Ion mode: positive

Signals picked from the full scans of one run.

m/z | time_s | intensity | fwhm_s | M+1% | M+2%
681.022 | 216 | 3.2e1 | 3 | - | -
619.055 | 216 | 2.1e1 | 3 | - | -
318.018 | 216 | 1.7e1 | 3 | - | -
564.103 | 217 | 3.5e1 | 4 | - | -
680.017 | 217 | 2.9e1 | 3 | - | -
634.007 | 217 | 2.6e1 | 5 | - | -
158.003 | 217 | 2.3e1 | 9 | - | -
427.135 | 217 | 4.1e1 | 2 | - | -
694.023 | 217 | 3.5e1 | 4 | - | -
595.095 | 217 | 1.6e1 | 5 | - | -
437.148 | 218 | 3.2e1 | 5 | - | -
111.026 | 219 | 2.8e1 | 12 | - | -
727.144 | 219 | 5.7e1 | 3 | - | -
728.158 | 219 | 2.4e1 | 4 | - | -
468.084 | 220 | 3.1e1 | 5 | - | -
452.139 | 221 | 3.6e1 | 2 | - | -
158.005 | 221 | 3.0e1 | 4 | - | -
147.046 | 222 | 4.9e1 | 3 | - | -
773.149 | 222 | 6.4e1 | 2 | - | -
263.134 | 222 | 3.7e1 | 3 | - | -
616.220 | 222 | 3.3e1 | 3 | - | -
402.148 | 223 | 4.3e1 | 3 | - | -
757.133 | 223 | 2.7e1 | 8 | - | -
437.175 | 224 | 7.3e1 | 3 | - | -
727.120 | 224 | 4.0e1 | 6 | - | -
158.001 | 225 | 2.3e1 | 3 | - | -
128.953 | 226 | 4.1e1 | 11 | - | -
603.091 | 228 | 7.0e1 | 4 | - | -
565.104 | 228 | 2.0e1 | 3 | - | -
1184.163 | 228 | 1.8e1 | 3 | - | -
345.198 | 228 | 1.5e1 | 3 | - | -
635.031 | 228 | 4.8e1 | 4 | - | -
614.110 | 228 | 3.1e1 | 5 | - | -
605.059 | 228 | 1.7e1 | 3 | - | -
681.035 | 229 | 3.1e1 | 3 | - | -
177.056 | 229 | 2.5e1 | 4 | - | -
186.956 | 229 | 1.9e1 | 3 | - | -
141.094 | 230 | 2.6e1 | 3 | - | -
130.010 | 230 | 1.5e1 | 4 | - | -
349.124 | 230 | 1.5e1 | 4 | - | -
609.073 | 231 | 3.3e1 | 5 | - | -
933.193 | 231 | 2.7e1 | 3 | - | -
350.157 | 231 | 1.9e1 | 4 | - | -
608.063 | 231 | 7.2e1 | 4 | 60 | -
634.022 | 231 | 6.9e1 | 6 | - | -
1163.182 | 231 | 5.6e1 | 2 | - | -
597.106 | 231 | 5.3e1 | 5 | - | -
607.557 | 231 | 5.1e1 | 3 | - | -
619.054 | 231 | 3.8e1 | 7 | - | -
1216.105 | 231 | 3.7e1 | 2 | - | -
338.532 | 232 | 3.3e1 | 7 | - | -
636.024 | 232 | 2.9e1 | 3 | - | -
302.189 | 232 | 2.4e1 | 2 | - | -
207.135 | 232 | 4.2e1 | 2 | - | -
422.136 | 233 | 8.0e1 | 4 | - | -
311.106 | 233 | 1.8e1 | 4 | - | -
773.154 | 233 | 1.8e1 | 3 | - | -
215.070 | 234 | 3.7e1 | 2 | - | -
263.127 | 234 | 1.5e1 | 7 | - | -
724.034 | 234 | 5.1e1 | 3 | - | -
524.125 | 235 | 4.8e1 | 3 | - | -
645.093 | 235 | 2.8e1 | 4 | - | -
615.565 | 235 | 2.2e1 | 5 | - | -
663.014 | 235 | 2.0e1 | 4 | - | -
627.112 | 236 | 6.5e1 | 3 | - | -
666.043 | 236 | 5.8e1 | 3 | - | -
448.078 | 236 | 2.0e1 | 4 | - | -
516.103 | 237 | 3.3e1 | 3 | - | -
787.141 | 237 | 6.9e1 | 5 | 40 | -
681.110 | 237 | 2.5e1 | 4 | - | -
640.219 | 238 | 5.8e1 | 4 | - | -
787.151 | 238 | 5.6e1 | 5 | 49 | -
130.012 | 238 | 2.5e1 | 3 | - | -
436.151 | 238 | 1.6e1 | 3 | - | -
158.000 | 238 | 2.6e1 | 8 | - | -
758.147 | 239 | 3.4e1 | 5 | - | -
113.968 | 239 | 4.9e1 | 31 | - | -
141.961 | 239 | 3.1e1 | 8 | - | -
111.023 | 239 | 2.8e1 | 25 | - | -
583.117 | 239 | 2.3e1 | 4 | - | -
130.971 | 240 | 4.7e1 | 4 | - | -
128.958 | 240 | 3.4e1 | 4 | - | -
582.105 | 241 | 5.9e1 | 5 | - | -
442.103 | 241 | 2.1e1 | 3 | - | -
209.148 | 242 | 5.3e1 | 4 | - | -
357.094 | 242 | 2.0e1 | 3 | - | -
127.077 | 242 | 2.0e1 | 3 | - | -
561.006 | 243 | 2.8e1 | 4 | - | -
433.086 | 243 | 5.1e1 | 4 | - | -
956.037 | 244 | 5.3e1 | 4 | - | -
1070.023 | 245 | 7.8e1 | 3 | - | -
1408.054 | 245 | 7.4e1 | 2 | 67 | -
342.063 | 245 | 5.8e1 | 3 | - | -
581.106 | 245 | 4.3e1 | 4 | - | -
293.053 | 245 | 4.1e1 | 4 | - | -
422.043 | 245 | 3.8e1 | 2 | - | -
1039.061 | 245 | 3.7e1 | 3 | - | -
435.987 | 246 | 3.6e1 | 3 | - | -
401.139 | 247 | 2.5e1 | 3 | - | -
471.064 | 247 | 3.3e1 | 2 | - | -
